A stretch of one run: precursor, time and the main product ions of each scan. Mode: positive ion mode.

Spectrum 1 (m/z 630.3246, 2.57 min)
#m/z	Relative
70.007	4
120.036	3
129.060	6
130.008	2
147.038	15
155.044	2
213.060	2
215.112	4
217.096	2
222.097	3
227.080	7
229.129	7
240.110	9
241.112	2
244.106	100
245.108	15
246.111	2
255.087	4
272.115	5
304.147	2
337.173	3
359.195	3
369.180	7
370.183	2
375.170	2
387.192	8
388.195	2
391.187	10
392.190	3
403.167	2
456.254	2
484.250	4
518.236	5
614.297	5
615.303	2
630.325	28

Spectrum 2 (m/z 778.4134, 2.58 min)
#m/z	Relative
70.006	2
127.044	8
155.044	17
156.047	1
183.117	2
187.076	7
212.076	2
240.147	2
244.105	4
250.132	3
268.108	5
268.145	2
297.173	2
309.138	2
325.136	6
325.171	5
345.163	2
357.164	15
358.166	3
394.235	8
395.238	2
422.231	11
423.236	2
454.223	62
455.226	16
456.229	3
493.236	2
511.247	33
512.250	9
513.252	2
535.285	3
564.312	1
592.309	8
593.312	3
760.402	1
778.414	100

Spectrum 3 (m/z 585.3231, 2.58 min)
#m/z	Relative
70.007	18
86.007	11
86.043	20
127.044	9
131.076	20
143.042	17
143.079	22
155.044	22
169.099	7
171.042	35
183.117	27
197.099	8
199.078	31
211.117	7
215.112	9
225.097	8
226.093	25
227.077	51
228.079	7
229.093	25
242.126	17
247.103	12
268.108	8
325.172	7
339.189	7
344.168	100
345.171	17
353.206	13
412.221	10
486.251	12
496.759	13
497.260	24
497.761	11
555.287	19
556.290	11
585.323	14

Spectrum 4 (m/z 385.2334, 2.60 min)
#m/z	Relative
70.007	19
86.043	10
110.024	1
127.044	41
128.047	3
143.078	4
155.044	41
156.048	3
169.099	7
171.079	4
173.058	1
215.112	100
216.115	11
217.118	1
226.129	3
254.127	2
255.113	4
272.140	25
273.144	3

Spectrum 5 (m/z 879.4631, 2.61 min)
#m/z	Relative
127.044	3
155.044	6
183.117	3
187.076	3
244.106	2
256.107	3
268.108	4
268.145	2
325.136	4
341.204	4
357.164	10
358.167	2
398.230	2
408.215	2
426.227	4
454.223	78
455.226	19
456.229	3
493.237	2
495.288	3
505.273	4
511.247	41
512.250	11
513.253	2
523.284	10
524.286	3
604.297	4
636.336	2
675.347	2
693.358	7
694.362	3
721.392	12
722.395	5
778.414	2
861.453	3
879.464	100

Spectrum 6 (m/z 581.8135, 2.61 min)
#m/z	Relative
70.007	6
86.007	8
86.043	6
127.044	6
136.035	5
143.042	10
143.078	31
155.044	15
171.042	28
171.079	7
183.117	23
211.116	7
227.077	7
229.128	5
240.146	5
244.105	6
268.108	8
268.145	5
344.168	16
353.206	20
354.208	4
381.202	9
410.231	6
411.719	35
412.220	16
412.721	4
438.227	9
440.232	8
442.232	4
496.758	100
497.259	56
497.760	15
498.263	4
538.259	4
555.287	28
556.290	9

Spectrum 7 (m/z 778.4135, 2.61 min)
#m/z	Relative
127.044	11
155.044	21
171.042	3
183.117	3
187.077	8
212.076	3
215.111	3
226.092	3
244.106	17
245.095	3
250.132	3
261.101	3
268.108	8
268.146	3
325.136	7
325.171	6
345.163	6
357.164	17
358.166	4
394.234	9
422.232	12
423.234	3
454.223	68
455.226	16
496.760	3
504.241	4
511.247	34
512.251	8
535.283	3
592.308	8
593.313	3
604.298	3
605.295	3
775.402	3
776.367	3
778.414	100

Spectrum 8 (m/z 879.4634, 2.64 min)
#m/z	Relative
127.044	4
155.045	9
183.117	4
187.076	6
244.106	5
245.091	3
256.107	5
261.101	3
268.109	6
302.154	6
325.136	4
341.205	3
357.164	13
360.179	3
426.227	5
454.223	91
455.227	21
456.229	4
489.229	6
495.288	4
505.274	4
511.248	49
512.250	14
523.285	11
524.289	4
604.298	23
605.300	9
662.827	9
663.327	6
663.829	3
693.359	8
694.360	3
721.391	13
722.393	5
877.443	3
879.464	100

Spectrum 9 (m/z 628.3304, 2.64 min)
#m/z	Relative
70.007	5
86.043	2
127.044	6
129.060	2
132.060	3
141.063	3
155.044	23
156.046	2
159.040	2
169.063	4
171.043	1
186.092	24
187.040	8
187.095	2
197.098	4
214.092	6
217.092	2
229.129	3
243.110	16
244.108	5
245.090	2
256.107	7
261.123	6
284.105	46
285.108	7
300.138	2
302.118	7
311.157	1
314.155	2
318.150	7
369.201	3
397.199	5
415.210	100
416.213	23
417.216	3
628.338	2

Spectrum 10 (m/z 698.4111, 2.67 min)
#m/z	Relative
70.007	6
129.059	3
143.079	8
171.079	11
183.117	34
184.120	3
199.078	9
211.116	49
212.119	7
215.112	7
217.091	63
218.095	6
226.093	3
228.145	4
268.145	24
269.148	4
284.178	3
294.163	20
295.166	3
300.138	5
312.176	100
313.178	18
318.150	46
319.153	7
365.207	6
381.240	6
383.218	15
454.295	4
464.281	4
482.293	27
483.295	7
510.290	7
528.300	56
529.303	17
530.307	3
698.409	6

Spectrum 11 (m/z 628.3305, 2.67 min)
#m/z	Relative
70.007	7
86.043	4
110.024	3
120.036	3
127.044	5
129.060	4
132.060	3
141.063	3
155.044	24
169.062	5
171.042	3
173.058	3
183.118	3
186.092	24
187.040	9
187.095	3
197.098	5
214.091	6
215.112	3
229.129	5
243.110	16
244.106	8
245.091	3
256.106	7
261.123	6
284.105	45
285.107	7
302.118	6
314.155	4
318.151	8
369.202	3
397.200	6
415.210	100
416.213	22
417.215	3
628.333	3

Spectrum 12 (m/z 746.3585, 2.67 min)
#m/z	Relative
70.007	14
129.060	14
155.044	18
169.099	11
197.099	12
215.112	13
217.106	45
226.092	15
226.130	14
229.130	12
244.107	13
244.142	69
245.145	10
259.052	12
284.105	46
285.108	23
369.201	11
370.204	13
383.182	32
384.185	30
397.198	28
398.201	25
468.277	10
469.279	17
472.235	19
475.198	10
488.281	12
496.273	23
497.276	42
596.347	15
644.336	20
682.360	58
683.361	22
743.405	100
744.407	35
746.359	98

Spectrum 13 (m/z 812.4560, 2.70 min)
#m/z	Relative
158.056	6
183.117	14
186.056	22
199.078	4
211.116	22
215.112	3
217.091	38
218.094	4
229.129	4
257.140	5
268.144	5
284.177	3
285.136	34
286.137	7
294.163	12
300.137	4
312.175	85
313.178	15
318.150	35
319.153	5
382.198	6
383.186	4
411.250	3
472.234	6
495.289	3
496.275	4
497.269	5
510.287	6
528.300	100
529.302	28
530.305	5
596.340	17
597.329	12
598.331	4
627.371	4
812.455	12

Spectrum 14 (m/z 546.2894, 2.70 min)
#m/z	Relative
70.007	23
86.043	14
116.025	17
120.036	7
129.060	10
136.035	36
143.079	18
155.045	8
171.042	13
171.078	8
183.117	60
184.119	5
189.092	12
201.094	5
211.116	39
212.119	5
216.071	19
217.106	5
227.076	8
229.129	10
233.103	100
234.106	15
235.118	15
244.105	5
244.141	6
261.102	55
262.105	10
263.117	6
268.144	7
279.114	23
286.157	70
287.159	8
300.174	7
315.150	7
376.176	22
377.179	5

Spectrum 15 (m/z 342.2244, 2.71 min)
#m/z	Relative
70.007	28
71.010	1
86.043	15
98.010	2
110.024	1
129.060	1
132.060	2
183.117	16
184.120	1
211.116	3
229.129	100
230.132	11
231.136	1
342.226	1

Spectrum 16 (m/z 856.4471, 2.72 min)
#m/z	Relative
155.044	4
186.092	7
213.132	2
214.091	6
247.105	3
256.107	3
284.105	44
285.108	6
300.138	2
311.154	2
360.200	2
369.201	15
370.205	3
383.181	2
397.198	46
398.201	10
399.207	2
468.275	5
496.272	24
497.231	6
497.274	6
498.234	2
511.247	2
582.324	2
593.292	2
610.319	12
611.321	4
625.319	4
642.345	2
643.330	100
644.333	34
645.336	7
709.391	8
710.393	3
742.401	2
856.447	26

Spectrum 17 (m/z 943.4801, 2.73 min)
#m/z	Relative
155.044	4
186.092	6
214.091	6
229.129	8
244.105	10
256.106	3
284.104	39
285.108	5
286.156	4
369.201	15
397.198	49
398.203	10
440.243	4
468.277	5
472.236	6
473.233	3
496.272	26
497.231	8
497.271	9
582.323	3
597.327	4
610.319	17
611.321	7
625.319	18
626.323	6
643.332	9
652.402	5
709.391	15
710.397	7
712.355	4
730.364	100
731.367	39
732.369	9
838.437	8
839.433	4
943.480	46

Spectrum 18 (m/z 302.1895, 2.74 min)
#m/z	Relative
70.006	5
84.027	6
86.043	87
87.047	4
95.993	1
110.025	5
112.041	1
120.036	8
127.043	1
129.060	11
130.022	1
130.045	1
132.040	2
132.060	13
136.035	2
142.083	2
143.078	100
144.041	2
144.081	7
153.064	1
159.054	2
160.039	5
171.078	5
185.041	2
185.069	1
186.028	1
187.112	1
188.041	1
189.092	4
202.077	1
212.042	1
228.078	1
240.121	1
242.098	2
300.105	3
300.139	2

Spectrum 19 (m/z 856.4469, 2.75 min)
#m/z	Relative
155.044	4
186.092	8
213.133	2
214.091	7
244.106	3
247.105	3
256.107	4
284.105	47
285.108	6
300.138	2
311.155	2
360.201	2
369.201	16
370.204	3
383.182	2
397.198	47
398.201	10
399.208	3
468.275	6
496.272	26
497.231	6
497.273	7
498.236	2
511.246	2
582.324	2
593.293	2
610.319	12
611.322	4
625.319	3
643.330	100
644.334	35
645.336	7
709.391	8
710.395	3
742.402	2
856.447	24

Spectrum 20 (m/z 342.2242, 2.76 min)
#m/z	Relative
69.012	1
70.007	45
71.010	3
72.022	5
84.027	2
86.043	45
87.047	2
98.010	3
110.024	6
114.046	1
120.036	3
126.012	1
129.060	3
132.060	4
146.019	1
167.118	1
183.117	54
184.120	6
185.133	9
187.113	1
199.151	1
211.117	8
229.129	100
230.132	10
231.138	1
244.143	1
245.162	6
340.141	1
342.226	2

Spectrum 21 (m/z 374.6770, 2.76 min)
#m/z	Relative
70.006	14
83.990	7
84.027	6
86.043	29
102.006	11
104.004	9
116.025	4
120.036	13
122.016	5
129.060	16
130.044	10
131.075	4
132.060	10
140.030	5
147.074	25
167.046	75
168.049	6
185.060	41
186.063	4
188.042	3
197.098	21
215.057	3
215.112	28
216.115	4
217.106	30
218.110	4
226.129	13
233.070	21
233.139	8
234.073	3
242.126	7
243.110	37
244.142	100
245.105	11
245.145	12
261.126	3

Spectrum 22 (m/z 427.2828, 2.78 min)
#m/z	Relative
70.007	16
72.023	5
86.043	11
110.024	1
116.025	2
120.036	2
127.043	2
128.065	1
129.059	3
136.034	1
147.074	1
155.044	5
169.099	8
183.117	6
185.133	14
186.136	2
197.099	3
211.116	5
213.132	3
215.112	100
216.115	11
217.108	3
229.130	3
244.142	3
252.112	1
284.105	1
328.208	2
337.209	2

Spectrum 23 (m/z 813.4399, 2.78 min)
#m/z	Relative
183.117	21
187.040	7
211.116	32
215.111	7
217.091	46
229.129	23
244.105	83
245.108	10
268.145	7
286.122	12
291.152	10
293.168	9
294.164	23
312.175	85
313.178	15
318.150	45
319.154	6
321.165	19
383.181	16
440.243	33
441.245	8
487.286	15
496.271	13
498.251	11
510.287	7
517.299	23
518.302	7
528.300	100
529.303	27
530.306	6
569.327	7
579.313	8
597.324	58
598.326	20
760.429	10
813.440	29

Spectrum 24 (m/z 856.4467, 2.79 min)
#m/z	Relative
155.044	6
186.092	7
214.091	5
215.112	3
229.130	14
230.133	2
244.105	6
247.106	3
256.107	4
284.105	52
285.108	7
300.138	3
369.201	16
370.205	4
397.198	49
398.201	10
399.209	3
468.275	6
483.296	2
496.272	25
497.233	6
497.273	7
498.224	2
610.319	10
611.313	6
624.310	3
625.317	7
626.319	2
643.331	100
644.334	33
645.335	6
709.392	7
710.387	3
853.481	2
854.455	2
856.447	20

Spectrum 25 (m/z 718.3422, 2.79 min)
#m/z	Relative
86.043	5
102.006	10
110.024	31
116.025	15
185.060	5
213.058	7
215.112	4
229.129	25
235.094	7
244.106	13
245.054	17
251.128	4
253.107	17
324.105	5
341.167	5
342.114	6
372.176	5
440.243	4
457.151	22
458.152	5
490.260	7
494.268	5
494.303	5
586.198	16
609.336	6
646.814	8
647.311	6
660.811	14
661.311	13
661.814	5
669.815	5
670.318	5
699.287	4
715.385	6
716.379	8
718.343	100

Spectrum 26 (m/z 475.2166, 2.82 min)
#m/z	Relative
70.007	21
86.007	13
86.043	7
104.004	4
110.025	2
120.036	5
126.012	2
127.043	7
129.060	9
132.060	3
143.042	11
143.079	10
153.028	4
155.044	20
156.047	2
157.061	2
159.023	3
166.051	4
171.042	49
171.078	2
172.045	5
173.058	2
183.117	7
189.056	2
189.092	7
219.053	23
220.055	2
223.081	6
229.129	100
230.133	14
247.051	3
302.154	40
303.157	8
304.159	2
320.145	37
321.148	7

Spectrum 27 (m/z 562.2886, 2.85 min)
#m/z	Relative
70.007	7
86.044	2
104.004	12
110.024	1
120.036	1
129.060	2
130.044	6
136.035	1
141.026	3
155.046	1
157.060	3
171.041	2
175.074	12
176.077	1
183.117	4
185.060	22
186.063	2
201.077	2
203.074	15
204.077	1
211.117	2
229.075	2
229.129	100
230.133	13
231.135	1
244.104	1
263.118	1
272.087	1
300.138	2
302.151	1
314.100	1
316.117	4
320.145	1
359.182	1
360.183	8
361.185	1

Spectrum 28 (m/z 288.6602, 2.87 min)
#m/z	Relative
70.007	15
83.006	2
86.043	9
92.993	2
95.010	2
107.013	1
110.024	100
111.027	6
116.025	36
117.028	2
138.026	6
155.056	2
166.026	1
178.101	39
179.104	4
181.077	2
183.117	3
193.103	1
206.100	6
211.116	1
223.129	70
224.132	9
229.071	2
233.114	1
234.098	2
251.128	36
252.131	4

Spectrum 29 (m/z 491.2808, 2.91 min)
#m/z	Relative
70.007	21
72.023	3
86.043	5
110.024	3
116.025	3
120.036	11
129.059	4
132.060	2
136.035	47
137.038	4
155.043	2
183.044	1
183.081	3
183.117	11
197.099	2
199.079	10
201.094	2
211.118	2
217.106	7
227.077	11
228.079	2
229.093	8
229.129	100
230.133	14
233.104	2
235.119	16
236.123	3
245.103	5
247.106	3
263.118	3
266.093	5
326.157	2
344.168	13
345.172	2
351.190	4
374.159	2

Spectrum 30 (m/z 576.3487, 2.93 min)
#m/z	Relative
70.007	6
86.043	5
110.024	36
111.027	3
116.025	16
120.036	2
129.059	2
138.026	8
171.042	3
178.101	16
179.104	2
183.117	62
184.120	7
201.094	3
206.100	5
211.116	76
212.076	2
212.119	10
223.129	100
224.132	14
229.129	17
230.132	2
234.099	2
244.106	3
251.128	83
252.131	12
324.213	4
326.193	41
327.196	7
330.178	2
348.190	2
433.283	4
439.285	6
461.281	14
462.283	4
576.349	21

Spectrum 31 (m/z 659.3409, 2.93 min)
#m/z	Relative
70.007	7
86.044	3
110.024	2
120.037	3
129.059	2
143.079	2
155.044	2
169.062	4
171.079	5
183.118	3
197.099	2
211.116	2
212.075	2
217.107	25
218.110	3
226.094	3
229.129	8
230.089	2
244.106	3
245.090	100
246.094	12
268.145	11
269.149	2
316.149	3
357.202	2
387.229	4
392.172	7
393.176	2
415.224	4
440.243	2
461.233	4
489.230	16
490.232	5
560.271	3
657.332	2
659.345	4

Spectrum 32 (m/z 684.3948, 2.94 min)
#m/z	Relative
70.007	14
86.043	17
129.060	8
155.044	14
157.072	12
169.073	8
185.134	9
197.073	13
197.098	10
199.079	10
212.075	11
213.059	9
215.112	21
217.095	8
226.094	7
227.077	26
229.129	49
230.088	87
231.074	16
243.110	100
244.111	18
254.128	8
326.156	8
356.206	53
357.206	13
358.185	14
413.222	14
440.244	8
441.222	14
455.281	11
459.239	16
556.286	10
573.313	28
574.317	9
669.374	41
670.378	13

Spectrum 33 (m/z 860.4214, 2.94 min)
#m/z	Relative
86.042	3
171.042	11
183.117	3
188.072	8
203.073	22
212.075	7
226.094	3
229.129	17
230.088	10
244.105	5
256.143	7
260.103	7
284.141	10
302.153	3
326.191	4
341.168	5
351.188	4
373.161	100
374.164	20
375.157	9
376.212	4
428.207	5
440.243	16
441.245	4
454.224	4
460.250	12
461.252	3
486.250	4
488.245	12
489.244	4
656.326	24
657.331	8
658.324	3
686.404	5
858.451	4
860.422	22

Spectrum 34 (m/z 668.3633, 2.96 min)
#m/z	Relative
70.007	5
167.047	6
183.118	2
184.076	12
185.079	1
195.046	6
201.094	11
202.097	1
212.075	55
213.078	6
229.093	4
229.129	100
230.090	2
230.133	13
244.106	2
245.091	1
264.114	3
267.113	1
292.111	2
309.131	7
310.132	1
325.171	2
326.156	7
327.157	2
343.184	9
344.187	2
377.207	2
395.184	1
423.215	5
424.218	1
440.243	48
441.246	12
442.249	2
538.249	1
651.336	2
668.365	1

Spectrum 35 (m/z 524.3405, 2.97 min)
#m/z	Relative
70.007	11
72.023	4
86.043	8
110.024	4
116.025	19
117.029	1
120.037	3
129.060	2
136.035	4
155.045	2
169.099	100
170.102	11
183.118	5
185.133	24
186.137	3
197.099	73
198.102	9
211.116	8
213.132	26
214.136	4
215.112	10
217.107	2
227.088	3
229.129	4
233.104	2
245.105	2
261.102	1
263.118	2
310.196	18
311.199	4
312.176	20
313.178	4
381.275	2
409.271	3
425.266	2
430.249	1

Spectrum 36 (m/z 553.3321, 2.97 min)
#m/z	Relative
70.007	6
86.043	4
110.025	1
116.024	1
120.036	2
126.011	4
129.060	2
136.034	1
141.062	2
155.045	2
155.080	5
167.083	2
183.081	4
183.117	2
186.092	1
187.077	1
195.082	4
200.110	28
201.113	3
211.116	2
212.076	1
213.096	1
228.109	8
229.129	78
230.132	9
231.134	1
244.105	2
325.172	4
326.193	100
327.196	19
328.199	3
430.246	1
458.245	2

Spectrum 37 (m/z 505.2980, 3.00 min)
#m/z	Relative
70.007	10
86.043	6
120.036	1
132.061	1
136.035	34
137.038	3
183.117	5
229.129	100
230.133	13
231.135	1
249.137	14
250.140	2
277.135	2

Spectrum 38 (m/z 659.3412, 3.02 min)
#m/z	Relative
70.007	6
120.036	12
141.062	21
142.066	2
169.063	36
170.066	4
199.078	16
200.081	2
217.106	8
218.110	1
227.077	37
228.080	5
229.092	12
229.129	1
230.093	2
245.102	9
246.106	1
247.106	8
268.144	1
288.152	1
298.137	6
316.149	10
317.153	2
326.156	5
344.168	100
345.171	18
346.172	3
374.160	3
413.210	4
414.213	1
491.245	14
492.248	4
542.260	4
588.303	5
589.305	2
659.342	35

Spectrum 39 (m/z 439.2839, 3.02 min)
#m/z	Relative
70.007	18
71.010	1
86.043	18
98.010	3
110.024	2
116.025	20
117.029	1
120.036	3
126.012	4
129.059	2
136.035	1
155.117	2
167.119	1
169.099	2
183.117	100
184.121	11
185.133	6
188.038	1
197.098	2
211.116	85
212.120	10
213.131	3
229.129	22
230.132	2
255.149	2
296.216	1
324.214	10
325.216	2
326.192	11
327.194	2
328.208	1
439.284	6

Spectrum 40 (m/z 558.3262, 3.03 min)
#m/z	Relative
70.007	7
72.023	1
98.010	2
120.037	1
126.012	5
166.051	2
167.083	2
169.099	1
171.115	8
195.083	5
197.098	1
199.115	5
213.096	1
229.129	1
263.118	93
264.121	16
265.124	2
360.179	100
361.182	24
362.185	3

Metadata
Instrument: impact HD
Study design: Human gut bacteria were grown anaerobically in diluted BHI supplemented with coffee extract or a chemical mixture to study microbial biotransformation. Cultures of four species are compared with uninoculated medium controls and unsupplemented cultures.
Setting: anaerobic
Run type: medium control
Medium: diluted BHI
Extract: 50% methanol-water
Treatment: coffee extract
Time: 48 h
Project: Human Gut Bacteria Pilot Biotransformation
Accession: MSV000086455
